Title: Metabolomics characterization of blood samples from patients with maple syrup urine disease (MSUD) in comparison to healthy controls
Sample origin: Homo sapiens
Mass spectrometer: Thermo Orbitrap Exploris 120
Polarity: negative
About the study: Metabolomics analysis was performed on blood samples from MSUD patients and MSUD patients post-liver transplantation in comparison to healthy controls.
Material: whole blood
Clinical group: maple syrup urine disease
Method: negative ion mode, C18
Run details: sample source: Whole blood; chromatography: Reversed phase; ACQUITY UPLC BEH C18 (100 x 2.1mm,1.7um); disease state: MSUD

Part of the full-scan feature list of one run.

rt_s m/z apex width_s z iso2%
34 181.966 7.4e4 4 - -
34 671.083 7.3e4 2 - -
34 435.031 6.9e4 2 - -
34 162.957 4.3e5 5 - -
34 223.020 4.1e5 5 - -
34 217.003 3.5e5 6 - -
34 402.833 2.0e5 3 - -
34 386.859 1.7e5 4 - -
34 286.934 1.5e5 5 - -
34 318.720 1.4e5 4 - -
34 394.929 1.4e5 4 - -
34 260.761 1.4e5 4 - -
34 172.899 1.3e5 4 - -
34 461.887 1.1e5 3 - -
34 450.877 1.1e5 3 - -
34 388.817 1.0e5 2 - -
34 242.923 1.0e5 4 - -
34 266.835 1.0e5 4 - -
34 241.093 9.7e4 4 - -
34 188.021 9.5e4 4 - -
34 368.893 9.4e4 5 - -
34 387.955 9.4e4 2 - -
34 324.890 9.1e4 2 - -
34 216.028 8.7e4 4 - -
35 171.028 6.8e5 5 - -
35 186.046 4.6e5 4 - -
35 459.890 2.3e5 4 - -
35 305.105 2.2e5 4 - -
35 282.809 1.8e5 3 - -
35 404.830 1.6e5 4 - -
35 280.812 1.4e5 4 - -
35 325.125 1.2e5 4 - -
35 243.039 1.2e5 5 - -
35 306.835 6.9e4 3 - -
35 115.040 4.2e5 1 - -
35 229.012 2.9e5 4 - -
35 376.840 1.3e5 3 - -
35 290.879 1.2e5 4 - -
35 131.944 1.2e5 5 - -
35 240.793 1.1e5 4 - -
35 422.970 1.0e5 3 - -
35 357.140 9.3e4 3 - -
35 404.958 8.8e4 5 - -
35 299.123 8.7e4 2 - -
35 414.859 8.7e4 3 - -
35 384.867 7.6e4 4 - -
35 279.089 6.6e4 2 - -
35 165.040 2.3e5 4 - -
35 191.056 1.5e5 6 - -
35 214.077 1.5e5 3 - -
35 218.995 1.3e5 5 - -
35 190.043 1.2e5 3 - -
35 287.052 1.0e5 5 - -
35 508.880 1.0e5 3 - -
35 477.921 9.7e4 2 - -
35 243.968 9.4e4 4 - -
35 386.994 8.4e4 3 - -
35 227.065 7.8e4 6 - -
35 241.960 7.2e4 2 - -
35 214.024 7.1e4 4 - -
35 404.999 6.4e4 2 - -
35 310.151 6.4e5 4 1 -
35 206.017 2.7e5 5 - -
35 78.959 2.6e5 4 - -
35 373.209 1.3e5 3 - -
35 105.019 9.0e4 4 - -
35 308.081 7.4e4 2 - -
36 188.046 4.3e5 3 - -
36 156.987 1.4e5 3 - -
36 310.068 1.2e5 3 - -
36 201.124 9.6e4 2 - -
36 294.960 8.8e4 6 - -
36 215.052 9.8e4 2 - -
36 163.061 8.2e4 5 - -
36 121.030 6.7e4 7 - -
36 134.047 6.4e4 4 - -
36 98.939 5.5e4 6 - -
36 344.849 5.2e4 2 - -
36 230.063 1.7e5 7 - -
36 212.927 1.2e5 6 - -
36 326.042 1.2e5 3 - -
37 295.103 2.8e5 2 - -
37 466.870 4.8e4 2 - -
37 160.941 4.3e4 2 - -
37 216.908 4.2e4 2 - -
37 205.963 1.0e5 6 - -
37 203.023 1.4e5 2 - -
37 189.882 7.8e4 2 - -
37 89.026 3.7e5 1 - -
37 89.027 1.1e5 2 - -
37 415.954 7.0e4 3 - -
37 270.916 6.4e4 2 - -
37 294.903 6.4e4 2 - -
37 334.948 6.0e4 4 - -
37 254.885 5.1e4 2 - -
38 128.960 6.8e5 2 - -
38 171.947 2.0e5 4 - -
38 213.926 1.3e5 3 - -
38 187.885 1.2e5 3 - -
38 270.859 7.1e4 3 - -
38 181.995 5.5e4 3 - -
38 424.018 4.8e4 2 - -
38 211.929 3.6e5 4 - -
38 333.951 2.3e5 4 - -
38 332.953 1.6e5 6 - -
38 99.006 1.6e5 5 - -
38 319.935 9.7e4 3 - -
38 217.037 7.3e4 2 - -
38 337.095 5.4e4 2 - -
38 74.962 4.5e4 2 - -
38 271.001 4.4e4 2 - -
38 158.939 6.1e5 3 - -
38 210.931 2.7e5 8 - -
38 366.109 2.4e5 4 - -
38 212.929 7.5e4 3 - -
38 278.929 5.3e4 2 - -
38 190.054 3.0e5 3 - -
38 317.977 1.4e5 4 - -
38 431.928 9.1e4 4 - -
38 318.937 6.0e4 4 - -
38 173.093 5.2e4 4 - -
38 258.958 4.4e4 2 - -
38 203.104 4.3e4 4 - -
38 184.059 4.2e4 2 - -
39 316.979 7.7e4 4 - -
39 264.028 7.5e4 2 - -
39 365.050 6.7e4 1 - -
39 85.029 5.9e4 4 - -
39 192.990 5.8e4 2 - -
39 218.022 5.2e4 3 - -
39 136.028 4.9e4 2 - -
39 187.098 9.9e4 2 - -
39 98.967 9.8e4 4 - -
39 182.046 9.7e4 2 - -
39 262.070 5.8e4 2 - -
39 124.040 4.5e4 2 - -
39 73.029 4.3e4 2 - -
39 246.021 4.1e4 2 - -
39 138.056 3.8e5 2 1 -
39 181.051 3.0e5 2 - -
39 373.209 1.8e5 2 1 -
39 71.050 1.5e5 2 - -
39 229.058 1.0e5 3 - -
39 157.901 9.8e4 1 - -
39 299.138 9.3e4 1 - -
39 259.130 8.6e4 5 - -
39 95.025 7.3e4 3 - -
39 304.082 6.6e4 1 - -
39 243.105 6.4e4 2 - -
39 177.023 5.9e4 1 - -
39 173.046 5.7e4 3 - -
39 231.135 5.5e4 3 - -
39 189.067 4.9e4 2 - -
39 152.072 4.9e4 2 - -
39 131.084 4.7e4 4 - -
39 411.165 4.3e4 1 - -
39 281.036 4.2e4 1 - -
39 163.040 4.0e4 1 - -
40 164.072 4.8e5 1 1 -
40 173.987 2.8e5 2 - -
40 278.981 1.8e5 1 - -
40 166.994 1.7e5 14 - -
40 187.109 8.4e4 4 - -
40 217.119 6.9e4 2 - -
40 250.972 5.1e4 2 - -
40 251.970 5.0e4 2 - -
40 293.114 4.4e4 2 - -
40 151.026 4.2e4 2 - -
40 208.062 4.0e4 2 - -
40 117.929 2.6e5 2 - -
40 281.971 6.3e4 2 - -
40 216.981 6.0e4 3 - -
40 203.030 5.7e4 5 - -
40 254.067 5.4e4 1 - -
40 232.997 5.3e4 2 - -
40 199.978 4.8e4 4 - -
40 178.051 6.5e4 1 - -
40 233.994 6.2e4 2 - -
40 258.083 4.4e4 2 - -
40 136.892 5.1e5 4 - -
40 164.072 5.1e5 1 1 -
40 120.032 4.2e5 1 - -
40 115.921 1.8e5 2 - -
40 293.032 1.4e5 3 1 -
40 272.099 1.2e5 2 - -
40 230.013 1.0e5 2 - -
40 242.977 9.6e4 2 - -
40 192.050 6.2e4 2 - -
40 124.040 4.4e4 3 - -
40 246.028 4.1e4 2 - -
41 159.939 5.0e5 2 - -
41 307.047 4.3e5 2 1 -
41 306.049 2.4e5 3 1 41
41 289.980 1.5e5 2 - -
41 131.071 9.6e4 18 - -
41 186.023 8.9e4 2 - -
41 292.034 8.9e4 3 - -
41 378.121 7.7e4 2 - -
41 239.033 6.3e4 3 - -
41 188.002 4.9e4 2 - -
